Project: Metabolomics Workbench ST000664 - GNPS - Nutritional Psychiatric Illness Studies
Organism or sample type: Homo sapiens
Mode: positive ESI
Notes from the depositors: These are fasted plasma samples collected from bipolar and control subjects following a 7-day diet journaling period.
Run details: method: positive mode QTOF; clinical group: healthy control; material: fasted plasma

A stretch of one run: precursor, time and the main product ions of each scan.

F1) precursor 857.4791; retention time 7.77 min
184.074 17
195.036 41
799.661 100
857.479 70

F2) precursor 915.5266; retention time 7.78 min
195.035 10
253.089 33
721.503 100

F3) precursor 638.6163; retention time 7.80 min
337.272 6
338.278 14
339.285 15
340.293 15
341.298 9
602.527 4
603.523 100
621.535 13
638.608 37

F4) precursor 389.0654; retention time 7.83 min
116.968 27
195.036 100
371.051 20
389.066 7

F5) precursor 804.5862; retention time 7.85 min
184.073 12
385.273 17
420.320 10
663.566 7
746.600 23
762.572 2
787.669 5
795.633 3
799.664 7
804.583 100

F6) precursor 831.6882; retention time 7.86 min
184.073 19
773.621 100
831.685 52

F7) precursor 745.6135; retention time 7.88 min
184.073 10
264.273 8
586.588 18
604.546 7
604.605 71
727.582 4
727.614 11
743.168 4
745.612 100

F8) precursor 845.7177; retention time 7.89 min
184.074 18
787.667 100
845.718 13

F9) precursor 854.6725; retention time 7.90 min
184.074 11
796.613 100
854.661 40

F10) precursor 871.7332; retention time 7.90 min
184.074 16
813.681 100
871.733 15

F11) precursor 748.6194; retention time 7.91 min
184.073 18
607.562 31
748.615 100

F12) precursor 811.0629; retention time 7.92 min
184.073 22
264.268 29
612.604 14
626.579 14
627.586 37
630.614 45
648.627 7
750.562 12
751.574 74
792.666 100

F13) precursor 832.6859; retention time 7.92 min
184.073 13
774.630 100

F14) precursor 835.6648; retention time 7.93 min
652.597 13
776.591 24
835.661 100

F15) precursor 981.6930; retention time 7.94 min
184.073 12
787.665 100
981.692 21

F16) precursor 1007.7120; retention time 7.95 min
184.073 15
813.680 100
1007.712 20

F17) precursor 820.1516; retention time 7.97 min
184.072 4
604.607 3
605.597 2
612.601 2
630.621 2
631.618 2
761.580 5
762.595 10
790.610 3
820.149 100

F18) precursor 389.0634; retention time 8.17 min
116.968 25
195.036 100
371.054 20
389.065 6

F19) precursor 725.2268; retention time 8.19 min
59.063 16
116.967 2
195.035 12
427.006 7
603.021 8
621.044 11
643.523 8
664.984 3
666.484 2
725.223 100

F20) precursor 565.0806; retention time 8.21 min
195.036 20
310.991 6
329.006 8
371.052 100
565.084 12

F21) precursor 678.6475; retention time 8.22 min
59.063 11
130.121 2
280.261 1
298.278 3
379.274 2
580.513 3
602.588 4
620.623 3
660.612 8
678.645 100

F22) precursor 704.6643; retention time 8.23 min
59.063 11
125.002 2
184.074 17
185.076 3
185.094 1
262.250 1
628.593 5
704.662 100

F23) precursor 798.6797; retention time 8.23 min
184.072 7
264.269 17
600.608 10
618.615 41
636.628 6
780.666 100

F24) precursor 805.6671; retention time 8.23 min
184.073 100
185.075 26
186.079 23
622.484 15
626.574 14
750.578 16
787.654 37
787.688 20
801.676 56
801.726 14

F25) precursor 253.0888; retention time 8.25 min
59.063 43
116.969 69
134.979 6
195.037 100
253.092 10

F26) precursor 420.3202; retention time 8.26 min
107.050 8
162.948 10
264.268 9
288.188 4
313.009 7
325.041 14
343.051 4
343.247 5
411.317 30
420.320 100

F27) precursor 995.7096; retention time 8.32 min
184.074 15
801.682 100
995.713 37

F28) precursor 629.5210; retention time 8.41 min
59.062 24
355.286 50
356.288 97
383.315 38
384.318 49
411.345 26
412.347 49
496.438 18
524.474 100
594.551 18

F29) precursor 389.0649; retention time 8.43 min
116.968 24
195.036 100
371.054 20
389.065 6

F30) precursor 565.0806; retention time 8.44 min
195.036 23
329.007 11
371.053 100
565.086 7

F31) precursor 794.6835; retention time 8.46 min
184.074 9
264.269 12
282.278 2
614.622 6
616.634 2
632.645 1
653.550 1
699.276 1
735.521 1
794.680 100

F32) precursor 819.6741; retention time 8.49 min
184.074 97
185.077 32
186.079 33
187.082 11
640.594 14
761.588 100
764.595 15
778.604 11
801.685 48
815.698 49

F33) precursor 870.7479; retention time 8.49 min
59.062 3
184.074 8
632.641 3
794.681 9
810.657 3
812.609 56
837.668 4
838.676 5
839.677 6
870.745 100

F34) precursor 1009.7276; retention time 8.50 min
184.073 12
815.696 100
1009.723 25

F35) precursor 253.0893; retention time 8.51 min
59.063 43
116.968 70
134.979 6
195.037 100
253.091 10

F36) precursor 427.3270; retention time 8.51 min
162.947 13
180.957 2
184.074 1
222.021 3
233.080 2
240.029 2
264.267 10
295.202 2
418.323 24
427.326 100

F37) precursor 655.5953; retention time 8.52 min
59.063 20
264.270 16
265.276 6
355.283 6
384.317 13
522.463 7
620.562 9
637.624 50
638.307 9
655.587 100

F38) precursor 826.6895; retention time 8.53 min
184.073 41
646.650 7
654.615 12
778.603 27
808.701 12
815.694 100
816.698 5

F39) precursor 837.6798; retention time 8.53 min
654.613 10
778.605 22
837.676 100

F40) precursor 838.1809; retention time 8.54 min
644.588 7
654.611 65
655.617 20
778.604 100
779.605 50
838.182 20

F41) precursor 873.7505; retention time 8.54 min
184.073 14
815.696 100
873.753 16

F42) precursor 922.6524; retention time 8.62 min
654.621 5
757.568 5
778.607 20
837.678 86
922.659 100

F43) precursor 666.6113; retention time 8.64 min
311.306 10
339.290 23
367.319 38
369.344 28
630.602 9
631.563 100
648.624 15
649.542 10
649.596 11
666.606 76

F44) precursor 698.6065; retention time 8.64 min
295.230 8
369.350 100
663.564 14
698.604 58

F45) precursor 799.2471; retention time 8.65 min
59.063 9
184.073 3
217.018 27
411.044 54
587.058 5
605.074 17
799.243 100

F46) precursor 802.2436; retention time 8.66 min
59.062 9
124.998 3
184.073 68
185.077 4
783.664 5
802.242 100

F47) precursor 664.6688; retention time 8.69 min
59.063 13
278.285 3
279.288 6
369.348 4
552.324 4
608.401 4
629.537 9
646.637 25
647.547 9
664.667 100

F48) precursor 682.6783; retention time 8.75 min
59.063 11
264.274 4
265.271 5
606.605 4
618.613 3
619.623 16
637.632 6
664.627 5
665.462 12
682.679 100

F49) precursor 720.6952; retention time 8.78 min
59.063 7
184.073 9
299.203 5
317.208 13
335.224 9
369.352 100
579.539 55
644.638 5
703.568 9
720.695 84

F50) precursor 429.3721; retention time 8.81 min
149.095 5
163.114 5
165.090 24
191.104 9
195.036 11
205.124 5
371.053 18
383.349 4
411.368 5
429.370 100

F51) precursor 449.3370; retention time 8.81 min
59.063 100
116.971 15
162.944 5
195.036 8
196.045 8
254.999 20
428.345 15
449.341 76

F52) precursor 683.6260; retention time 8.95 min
59.062 15
383.319 6
384.320 5
385.347 11
386.351 16
578.509 4
578.531 9
665.667 9
672.626 19
683.620 100

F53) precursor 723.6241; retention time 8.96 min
59.063 11
323.228 10
369.350 6
370.352 10
608.577 8
632.623 13
650.648 5
663.511 12
706.501 100
723.621 63

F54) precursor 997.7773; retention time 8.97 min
429.372 77
430.379 8
445.367 45
503.414 3
504.424 4
803.666 3
997.781 100

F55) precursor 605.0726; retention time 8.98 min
217.018 100
411.048 87
605.068 16

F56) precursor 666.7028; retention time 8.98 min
59.062 94
311.291 15
369.354 100
607.547 9
607.577 22
631.535 26
631.575 10
648.610 10
648.664 16
664.522 26

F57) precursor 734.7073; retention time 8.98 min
59.064 17
184.073 32
437.364 21
463.383 8
547.471 9
635.654 13
669.358 8
674.651 7
732.315 7
734.715 100

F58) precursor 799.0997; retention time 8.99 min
217.018 51
411.046 100
587.052 4
605.079 33
799.107 20

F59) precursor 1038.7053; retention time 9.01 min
195.036 43
371.056 67
389.066 100
429.375 10
642.586 8
672.618 7
985.765 11
994.648 7
1021.839 14
1038.703 36

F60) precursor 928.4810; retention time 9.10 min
59.063 2
577.513 1
843.402 4
861.414 1
869.641 6
870.424 4
870.673 1
870.698 2
901.463 13
928.476 100

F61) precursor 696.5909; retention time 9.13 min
293.210 9
311.221 11
369.350 100
439.371 5
581.533 43
678.673 16
679.540 5
679.567 5
686.644 8
696.588 56

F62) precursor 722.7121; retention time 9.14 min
59.063 12
264.267 1
369.361 1
425.365 1
581.535 1
607.560 2
646.648 4
664.660 1
705.502 1
722.711 100

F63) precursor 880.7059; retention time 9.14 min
184.073 11
217.018 1
686.634 15
822.610 1
880.710 100

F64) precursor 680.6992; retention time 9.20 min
59.063 7
367.335 7
369.352 21
439.201 7
495.268 14
551.327 19
607.388 32
662.668 6
663.452 100
680.696 59

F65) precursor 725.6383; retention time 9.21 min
59.062 16
195.037 1
370.346 1
542.484 3
666.474 8
723.335 1
725.637 100

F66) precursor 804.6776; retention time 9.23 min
146.981 1
184.074 15
573.495 2
575.499 3
599.492 1
621.487 8
744.473 1
745.474 7
787.634 1
804.679 100

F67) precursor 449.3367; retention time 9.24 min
59.063 100
116.976 5
195.037 44
196.039 18
255.096 33

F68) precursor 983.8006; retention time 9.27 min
429.375 100
430.367 6
445.367 31
789.612 23
789.692 6
983.794 87

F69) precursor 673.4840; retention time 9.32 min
358.340 13
370.364 6
638.615 100

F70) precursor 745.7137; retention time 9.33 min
59.062 7
70.067 2
88.077 22
184.073 10
371.059 5
648.499 3
687.553 2
710.546 2
727.646 3
745.710 100

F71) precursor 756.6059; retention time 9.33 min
184.073 1
337.241 22
355.252 5
397.292 2
458.309 1
696.586 33
697.587 2
714.604 2
756.603 100

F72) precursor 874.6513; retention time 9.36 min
217.018 44
680.621 100
874.651 98

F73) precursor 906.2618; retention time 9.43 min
184.075 3
221.087 3
281.051 4
295.099 2
341.020 5
355.067 12
415.042 2
429.089 16
870.728 2
906.258 100

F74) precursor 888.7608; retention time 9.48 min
277.217 6
575.502 5
577.519 18
589.480 28
591.498 10
601.517 8
603.534 3
615.497 28
871.737 56
888.752 100

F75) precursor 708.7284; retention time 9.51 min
59.063 15
295.225 17
367.336 8
369.351 70
649.561 10
650.682 8
663.566 6
673.619 13
691.488 7
708.729 100

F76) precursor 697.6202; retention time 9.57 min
59.063 14
369.355 2
370.351 5
580.565 5
582.518 3
582.546 10
697.624 100

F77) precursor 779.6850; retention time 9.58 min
59.063 11
221.049 2
474.342 2
491.336 2
492.345 2
726.609 3
743.481 2
744.620 25
762.628 4
779.682 100

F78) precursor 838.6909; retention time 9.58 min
493.418 4
565.482 5
599.501 7
761.498 7
773.546 8
778.615 4
779.603 7
791.553 9
821.657 4
838.683 100

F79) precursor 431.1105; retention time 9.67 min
116.967 14
134.980 4
195.035 68
237.082 100
431.108 7

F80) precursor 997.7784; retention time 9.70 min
195.034 5
289.294 6
429.371 17
445.365 100
446.373 13
503.418 21
915.706 9
937.510 8
939.725 11
997.779 39

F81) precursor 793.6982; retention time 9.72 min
59.063 6
498.447 2
548.475 2
576.510 2
578.519 3
606.554 3
717.615 12
776.674 2
776.746 4
793.697 100

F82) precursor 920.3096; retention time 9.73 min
221.085 13
281.048 9
295.103 11
369.125 12
603.544 5
837.687 3
860.602 4
903.274 4
903.330 4
920.308 100

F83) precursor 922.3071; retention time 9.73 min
221.083 15
281.051 5
295.103 9
296.099 7
369.125 5
370.121 8
371.119 10
837.683 6
905.310 8
922.308 100

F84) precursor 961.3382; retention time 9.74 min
59.063 11
217.197 6
431.323 10
467.352 6
649.522 3
944.764 3
961.329 100

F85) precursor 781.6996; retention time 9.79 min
59.063 12
510.444 1
576.512 1
598.476 2
598.498 1
721.459 1
722.480 2
722.544 1
746.613 4
781.699 100

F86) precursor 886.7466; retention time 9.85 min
575.501 74
577.517 20
599.502 4
613.484 3
869.723 16
886.743 100

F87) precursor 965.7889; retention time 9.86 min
429.372 100
430.381 7
445.368 24
771.647 46
965.794 89

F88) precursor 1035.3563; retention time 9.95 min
59.064 12
195.039 2
874.686 3
949.705 8
950.700 7
950.730 3
950.759 10
975.673 5
975.706 3
1035.350 100

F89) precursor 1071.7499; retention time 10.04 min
116.969 5
195.036 88
876.684 7
876.718 11
877.708 69
926.754 4
1071.749 100

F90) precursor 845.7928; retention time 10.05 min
546.459 27
547.472 57
548.474 100
549.486 37
550.490 71
572.474 41
574.490 50
599.502 27
600.505 69
828.713 64

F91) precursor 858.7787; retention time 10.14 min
559.471 17
561.487 100
563.503 16
573.487 13
575.504 7
585.486 10
587.504 10
599.503 64
601.517 21
841.726 32

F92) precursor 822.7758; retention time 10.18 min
522.459 42
523.466 67
524.475 80
525.478 79
548.475 84
549.479 100
550.490 29
551.493 31
576.507 70
577.509 95

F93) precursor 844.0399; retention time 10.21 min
184.074 37
195.040 15
523.493 100
544.550 25
549.472 51
577.521 31
578.516 61
785.586 20
786.589 10
826.779 10

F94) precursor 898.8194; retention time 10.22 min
575.502 17
576.505 48
577.509 46
578.519 11
599.501 60
600.505 13
601.516 100
624.503 15
625.508 19
881.751 55

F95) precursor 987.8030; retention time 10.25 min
59.063 4
599.504 2
855.752 2
902.719 5
904.730 2
905.746 14
927.695 11
927.744 3
929.746 3
987.805 100

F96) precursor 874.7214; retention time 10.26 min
574.490 26
575.499 64
576.504 100
577.507 98
599.503 26
600.505 79
601.509 86
602.521 18
603.524 22
857.747 78

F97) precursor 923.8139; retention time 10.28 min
575.502 33
576.505 49
601.518 56
602.521 100
604.536 23
624.505 42
625.517 22
626.520 45
650.521 29
906.760 68

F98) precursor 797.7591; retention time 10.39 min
495.437 8
496.443 13
523.470 55
524.474 100
551.502 24
552.505 49
580.534 12

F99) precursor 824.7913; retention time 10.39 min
523.469 26
524.474 64
525.477 60
549.486 26
550.490 82
551.493 100
552.506 19
553.509 20
578.520 45
579.524 60

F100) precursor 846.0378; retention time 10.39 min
547.466 100
549.483 58
573.485 66
575.488 35
575.523 23
578.526 22
601.547 25
787.602 60
828.811 35
829.717 26

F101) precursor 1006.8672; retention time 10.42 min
100.113 8
325.200 2
637.477 4
638.479 8
639.494 2
640.490 6
664.503 6
812.602 7
848.757 2
1006.873 100

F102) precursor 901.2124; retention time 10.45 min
601.516 100
602.523 11
603.532 63
604.538 6
883.773 14

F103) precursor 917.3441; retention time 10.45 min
611.880 23
612.884 100
613.890 74
614.896 15
917.342 77

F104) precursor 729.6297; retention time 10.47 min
59.063 28
59.070 5
184.071 23
614.552 8
729.636 100

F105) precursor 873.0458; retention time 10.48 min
313.277 6
551.503 29
573.487 19
575.500 100
577.514 16
599.503 74
601.517 13
855.743 30

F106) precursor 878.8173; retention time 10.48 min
576.506 23
577.510 66
578.514 96
579.519 100
580.528 70
581.531 41
603.525 61
604.528 87
605.533 61
861.770 28

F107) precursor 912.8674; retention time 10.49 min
264.270 12
591.534 28
608.859 25
609.866 27
610.871 23
611.878 15
613.516 12
614.623 15
894.863 100
895.772 12

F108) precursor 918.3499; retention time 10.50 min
611.905 5
612.884 32
613.889 100
614.897 30
918.347 77

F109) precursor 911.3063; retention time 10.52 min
605.842 2
606.847 19
607.853 23
608.858 20
609.863 18
610.872 12
611.877 9
612.886 6
613.891 2
911.307 100

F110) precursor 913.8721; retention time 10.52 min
591.535 18
592.537 34
608.860 16
609.866 64
610.873 63
611.876 52
612.885 25
613.892 12
895.864 100
896.780 16

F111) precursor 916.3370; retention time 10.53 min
610.871 9
611.878 72
612.884 67
613.890 29
614.893 4
916.335 100

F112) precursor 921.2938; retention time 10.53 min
611.879 2
612.883 2
613.894 3
614.892 9
615.896 16
616.901 13
921.307 100

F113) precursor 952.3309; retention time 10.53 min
603.536 59
604.537 100
605.546 38
606.551 43
652.542 49
653.548 23
758.566 24
934.779 22
935.794 28
952.338 97

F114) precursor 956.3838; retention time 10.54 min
59.063 100
100.113 14

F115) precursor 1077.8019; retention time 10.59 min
184.076 3
195.036 72
855.737 4
882.763 8
883.753 45
1077.795 100

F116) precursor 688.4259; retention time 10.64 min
161.136 5
215.176 5
217.195 5
369.346 100
608.377 9

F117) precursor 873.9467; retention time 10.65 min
574.501 25
574.591 49
575.504 66
576.503 100
599.506 54
600.511 67
855.718 24
855.756 24
856.759 54
856.847 42

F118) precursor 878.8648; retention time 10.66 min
576.506 10
577.518 55
578.521 100
579.524 100
580.537 10
581.540 10
603.534 28
604.537 79
605.540 84
861.779 11
